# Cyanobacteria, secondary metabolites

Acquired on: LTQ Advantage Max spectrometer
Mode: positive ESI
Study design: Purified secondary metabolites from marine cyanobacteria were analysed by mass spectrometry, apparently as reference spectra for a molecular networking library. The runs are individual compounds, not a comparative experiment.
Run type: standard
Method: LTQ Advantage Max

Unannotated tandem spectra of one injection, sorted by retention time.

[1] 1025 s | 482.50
strong (>30%): 416.293 444.348 454.422
medium (5-30%): 214.034 281.319 366.254 384.290 397.416 398.323 410.309 417.371 426.357 435.770 436.395 445.102 450.352 451.660 464.218
weak (<5%): 186.926 196.169 203.955 205.183 217.121 220.965 279.899 316.352 367.316 434.271

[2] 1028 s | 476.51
strong (>30%): 424.165 425.209 426.182 440.301 444.112 456.151 457.126 458.112 460.368 462.213
medium (5-30%): 206.086 274.250 311.067 378.055 397.666 399.899 408.143 427.347 430.247 433.192 439.188 441.450 442.896 446.299 452.799 463.210 464.111 468.242

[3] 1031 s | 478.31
strong (>30%): 414.287 442.272 450.341
medium (5-30%): 279.131 363.214 380.308 396.354 415.369 424.290 425.493 432.317 443.407 460.385
weak (<5%): 163.983 165.119 186.848 204.129 205.091 342.254 358.409 364.179 397.252 433.266 434.116 446.291 451.439 459.665 461.420

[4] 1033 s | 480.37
strong (>30%): 414.311 442.285 452.296 462.195
medium (5-30%): 204.079 279.041 316.357 327.980 342.202 364.423 365.151 366.222 396.438 415.306 416.388 417.505 424.247 434.423 443.340 448.404 463.369
weak (<5%): 260.271 317.265 380.377 382.085 386.312 425.503 453.341

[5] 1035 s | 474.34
strong (>30%): 217.825 274.151 346.111 420.211 424.176 438.106 440.361 441.472 442.137 443.353 450.510 453.314 456.031 457.335 458.543 459.266 462.216 465.834
medium (5-30%): 182.041 200.241 236.082 310.327 324.098 328.020 398.236 404.476 427.972 460.451

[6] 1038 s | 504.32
strong (>30%): 486.255
medium (5-30%): 361.112 400.298
weak (<5%): 278.226 346.289 362.087 418.142 458.228 472.278 487.260

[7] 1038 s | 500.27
strong (>30%): 484.735 485.742
medium (5-30%): 183.117 424.368 462.398 463.688 464.364 467.283 468.018
weak (<5%): 287.119 434.396 456.170

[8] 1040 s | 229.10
strong (>30%): 105.094 151.046
medium (5-30%): 108.029 130.121 134.963 140.134 161.000 173.195 176.168 211.052 214.943
weak (<5%): 81.052 108.899 182.977 186.878 213.132 227.247

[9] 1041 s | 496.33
strong (>30%): 424.294 432.318 460.233
medium (5-30%): 425.292 433.351 438.319 439.275 461.375 478.372
weak (<5%): 148.055 200.011 278.298 279.327 290.245 396.333 399.677 406.267 458.343 464.083 479.340

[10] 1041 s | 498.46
strong (>30%): 424.270 434.304 460.266 462.214
medium (5-30%): 425.298 426.409 432.344 433.264 435.246 438.257 440.196 461.401 463.304 466.224 473.410 480.373 488.981
weak (<5%): 181.897 279.222 290.250 439.269 441.161 442.307 457.443 472.683 476.078 482.464 489.796

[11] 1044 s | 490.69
strong (>30%): 454.191 458.034 481.240
medium (5-30%): 250.227 251.941 271.183 286.270 293.707 307.181 312.271 328.014 371.172 380.405 416.497 418.450 429.045 430.198 440.178 444.107 448.052 459.268 472.156 474.145 481.941
weak (<5%): 237.228 323.382 394.896 398.254

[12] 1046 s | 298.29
strong (>30%): 256.032 280.272 283.762
medium (5-30%): 138.049 159.019 172.064 197.147 229.906 239.235 245.287 253.074 254.199 262.256 266.034 270.290 271.149
